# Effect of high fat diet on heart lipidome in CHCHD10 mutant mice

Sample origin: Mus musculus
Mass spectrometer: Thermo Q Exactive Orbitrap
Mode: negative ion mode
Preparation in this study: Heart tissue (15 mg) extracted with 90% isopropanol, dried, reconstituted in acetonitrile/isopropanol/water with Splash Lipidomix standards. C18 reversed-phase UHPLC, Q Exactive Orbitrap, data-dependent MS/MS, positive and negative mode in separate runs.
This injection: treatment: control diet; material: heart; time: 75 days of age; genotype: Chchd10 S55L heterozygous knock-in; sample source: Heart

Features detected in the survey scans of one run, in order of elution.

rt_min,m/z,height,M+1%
15.53,1068.6684,9.6e4,-
15.53,1021.5269,8.7e4,62
15.53,1165.6890,8.3e4,75
15.53,843.4776,8.2e4,-
15.53,944.5099,8.0e4,68
15.53,780.5514,6.9e4,36
15.53,898.4677,6.4e4,-
15.53,865.4601,5.5e4,-
15.55,953.5390,3.7e5,54
15.57,792.5184,2.3e5,40
15.57,831.5474,7.6e4,-
15.57,1015.5066,5.6e4,-
15.57,943.5070,5.3e4,-
15.59,939.5260,2.5e5,58
15.59,839.5050,1.7e5,47
15.59,856.4977,8.6e4,-
15.59,1198.7418,6.6e4,-
15.59,969.5633,5.8e4,-
15.59,971.5321,5.5e4,-
15.59,786.4704,5.2e4,55
15.61,1264.7186,9.7e4,65
15.61,939.9937,8.8e4,-
15.61,1007.5102,8.6e4,59
15.61,748.4926,7.7e4,-
15.61,907.4933,5.6e4,57
15.63,838.5608,1.4e5,50
15.63,860.5810,6.5e4,-
15.63,848.5390,5.5e4,-
15.64,1247.7223,1.8e5,75
15.64,880.5112,6.2e4,78
15.66,812.5233,6.1e5,50
15.66,931.4943,1.4e5,52
15.66,848.4671,5.9e4,-
15.66,265.1474,5.6e4,-
15.68,797.4714,9.1e4,53
15.68,602.4821,8.2e4,34
15.68,911.4971,7.8e4,-
15.68,1536.1072,7.2e4,-
15.68,602.8914,5.6e4,-
15.70,808.5138,6.7e5,56
15.70,897.5500,5.3e5,60
15.70,776.5258,4.1e5,28
15.70,838.5188,3.2e5,-
15.70,780.4797,3.1e5,50
15.70,843.5099,3.1e5,42
15.70,821.5283,3.1e5,46
15.70,847.4849,2.2e5,39
15.70,892.4658,1.3e5,-
15.70,1508.0905,1.2e5,88
15.70,1517.0559,1.1e5,115
15.70,825.5047,1.0e5,-
15.70,905.4804,9.8e4,61
15.70,1539.0378,9.6e4,77
15.70,846.4694,6.8e4,-
15.70,960.4523,6.8e4,-
15.70,914.4598,6.7e4,-
15.70,950.5844,6.3e4,69
15.70,811.4992,6.3e4,-
15.70,910.4385,6.3e4,29
15.70,859.4876,5.7e4,-
15.72,898.4864,1.9e5,58
15.72,931.9962,1.4e5,30
15.72,860.4968,1.3e5,47
15.72,915.4706,1.0e5,62
15.72,791.4962,9.9e4,-
15.72,1530.0801,9.6e4,101
15.72,326.1873,8.3e4,-
15.72,820.4675,7.7e4,76
15.72,1545.0727,5.6e4,-
15.74,837.4932,1.5e5,-
15.74,1535.1052,9.6e4,-
15.74,894.4721,6.8e4,75
15.74,873.4989,6.7e4,52
15.74,872.4531,6.1e4,84
15.76,902.5919,6.6e5,58
15.76,744.4982,4.0e5,-
15.76,248.9215,9.9e4,-
15.76,1550.0672,7.8e4,90
15.76,912.5397,7.0e4,-
15.76,970.5768,6.9e4,74
15.76,926.4973,6.7e4,-
15.76,1557.0905,5.6e4,-
15.78,784.5140,4.5e5,43
15.78,868.5308,2.4e5,-
15.78,909.5085,1.8e5,-
15.78,1528.0843,1.1e5,88
15.78,473.2823,7.2e4,-
15.78,688.4576,7.0e4,-
15.78,851.5175,6.7e4,-
15.78,766.5029,6.1e4,-
15.78,1585.1187,5.8e4,71
15.78,1548.0707,5.8e4,71
15.80,890.5545,4.1e5,47
15.80,858.5115,2.7e5,-
15.80,961.5494,9.6e4,-
15.80,903.4926,7.9e4,82
15.82,856.5097,1.3e5,-
15.82,778.5702,1.0e5,-
15.82,1289.7333,8.5e4,82
15.82,795.5590,7.2e4,52
